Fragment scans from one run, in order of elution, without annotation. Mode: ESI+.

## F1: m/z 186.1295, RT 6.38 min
# vs (50-100%)
186.1293	163.1161
# s (20-50%)
181.1289
# m (5-20%)
114.9582	98.9788	145.1073	94.0364	127.0933	141.1262	100.0648	130.0753	164.1211	109.1044	121.0695
# w (0-5%)
183.1172	182.1367	125.0282	162.1057	143.0980

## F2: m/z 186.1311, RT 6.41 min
# vs (50-100%)
163.1147	186.1305
# s (20-50%)
181.1246
# m (5-20%)
145.1034	164.1143	95.0172
# w (0-5%)
182.1245	93.0355	161.0988	146.1179	162.0991	75.0268	93.0692	146.0998	79.0218	119.9698	127.0911	181.9205	99.0677	107.0505

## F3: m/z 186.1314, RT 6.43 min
# vs (50-100%)
163.1146	186.1295
# s (20-50%)
181.1246
# m (5-20%)
145.1052	164.1162	127.0921	107.0508	85.0995
# w (0-5%)
93.0381	135.0879	146.1068	146.9597	154.9678	83.0861	161.0996	121.0691	182.1206

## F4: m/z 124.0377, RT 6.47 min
# vs (50-100%)
124.0366
# s (20-50%)
109.9437
# m (5-20%)
85.3588

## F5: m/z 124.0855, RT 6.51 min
# vs (50-100%)
124.0882
# s (20-50%)
124.0386
# m (5-20%)
123.0626
# w (0-5%)
124.1366

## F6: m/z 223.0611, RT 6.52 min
# vs (50-100%)
223.0638
# s (20-50%)
206.1268
# m (5-20%)
217.9520	164.0794	200.9657	210.0145	177.0513	195.1160	159.9774	207.0302	107.0669

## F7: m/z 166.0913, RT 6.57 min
# vs (50-100%)
124.0875	102.9650	162.0054

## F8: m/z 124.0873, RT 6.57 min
# vs (50-100%)
124.0851
# s (20-50%)
124.0378
# m (5-20%)
123.0905
# w (0-5%)
123.1210

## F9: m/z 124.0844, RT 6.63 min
# vs (50-100%)
124.0874
# s (20-50%)
124.0360
# m (5-20%)
123.0897

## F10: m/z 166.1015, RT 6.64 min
# vs (50-100%)
166.0977
# m (5-20%)
124.0887	120.0916	95.0795	125.0533	143.9977

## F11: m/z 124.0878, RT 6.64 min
# vs (50-100%)
124.0864
# s (20-50%)
124.0395
# m (5-20%)
123.0977
# w (0-5%)
123.0823

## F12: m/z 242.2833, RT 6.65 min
# vs (50-100%)
242.2865
# m (5-20%)
136.0760	97.0640	199.0997	201.1234	226.1801
# w (0-5%)
168.9830

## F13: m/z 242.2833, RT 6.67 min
# vs (50-100%)
242.2831
# m (5-20%)
225.1034

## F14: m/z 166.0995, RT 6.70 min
# vs (50-100%)
166.0985
# s (20-50%)
124.0865	120.0843
# m (5-20%)
107.0510	125.1081	151.0090	126.0637	106.0250

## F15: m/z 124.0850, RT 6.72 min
# vs (50-100%)
124.0863
# m (5-20%)
124.0349
# w (0-5%)
123.0933

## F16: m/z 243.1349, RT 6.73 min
# vs (50-100%)
243.1322
# m (5-20%)
201.9933	197.1861	168.1079	201.0239	218.9872	186.1179	206.8146	164.1465	226.1126

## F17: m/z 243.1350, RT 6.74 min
# vs (50-100%)
243.1334
# m (5-20%)
225.1788

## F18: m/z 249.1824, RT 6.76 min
# vs (50-100%)
124.0817	215.0332	117.0901	116.1113

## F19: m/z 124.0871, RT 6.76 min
# vs (50-100%)
124.0870
# m (5-20%)
124.0372
# w (0-5%)
123.1175	124.1215	123.0763	123.0904

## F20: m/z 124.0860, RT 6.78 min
# vs (50-100%)
124.0870
# m (5-20%)
124.0357	123.0914
# w (0-5%)
124.3263	124.2049

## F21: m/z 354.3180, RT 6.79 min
# vs (50-100%)
354.3179	331.3008
# s (20-50%)
332.3045	313.2886
# m (5-20%)
333.3013	95.0150	136.0857	295.1578	337.1780	111.1206	118.0729	132.0894	209.1147	211.0380	318.2096	222.0560	253.2844	314.3058	131.0852	135.0820	311.2054
# w (0-5%)
321.2064	168.0332	351.2948	350.2916

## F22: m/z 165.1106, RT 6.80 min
# vs (50-100%)
124.0880
# m (5-20%)
107.0647	125.0805

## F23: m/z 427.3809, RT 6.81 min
# vs (50-100%)
324.3265
# s (20-50%)
325.3337
# m (5-20%)
104.0641	111.0463	326.3250	302.9814	395.3138	413.1194
# w (0-5%)
326.2809	151.9996	212.1040

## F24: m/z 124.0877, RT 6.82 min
# vs (50-100%)
124.0869
# s (20-50%)
124.0360
# m (5-20%)
123.0938
# w (0-5%)
124.5623

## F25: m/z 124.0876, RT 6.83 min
# vs (50-100%)
124.0864
# w (0-5%)
106.0285

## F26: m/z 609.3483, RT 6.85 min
# vs (50-100%)
261.0906	213.0938	233.0237	460.0145	215.0324
# s (20-50%)
411.3641	449.3771	607.4485	497.6871

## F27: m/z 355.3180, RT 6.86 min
# vs (50-100%)
331.3036
# s (20-50%)
313.3003
# m (5-20%)
103.0579	332.3037	111.0589	178.1236	314.3003	122.9403	355.3203	101.0421	265.1437	340.1515	153.1641	276.2310	99.0642	353.2933	326.0743	329.2901	350.3153	263.2305
# w (0-5%)
330.8437	333.3056

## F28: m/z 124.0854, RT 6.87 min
# vs (50-100%)
124.0866
# m (5-20%)
124.0372
# w (0-5%)
123.0938	123.0571	123.1161

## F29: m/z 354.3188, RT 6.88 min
# vs (50-100%)
354.3198	331.3013
# s (20-50%)
332.3050	313.2902
# m (5-20%)
95.0175	297.0689	97.1040	107.0827	349.3138	267.1251	314.2836	127.0899	271.1021	315.2841	301.2414	91.0560	294.1917	350.3220
# w (0-5%)
337.3077	117.0730

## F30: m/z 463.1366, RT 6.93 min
# vs (50-100%)
223.0652	299.0689
# s (20-50%)
300.0628	297.0801	355.0692	193.0855	371.1002
# m (5-20%)
356.0821	266.9973	461.2475	85.1040	281.0632	286.0142	227.0446	372.1096	225.0555	150.9354	224.0685	232.2170	298.0805	183.0671	373.1129	461.2846	341.2206	357.0802	207.0272	461.3896	184.9783	234.0160	287.0204	119.0892	166.0919	392.2312	429.1029	283.0179
# w (0-5%)
208.0399

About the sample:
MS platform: maXis
Run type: blank
Study: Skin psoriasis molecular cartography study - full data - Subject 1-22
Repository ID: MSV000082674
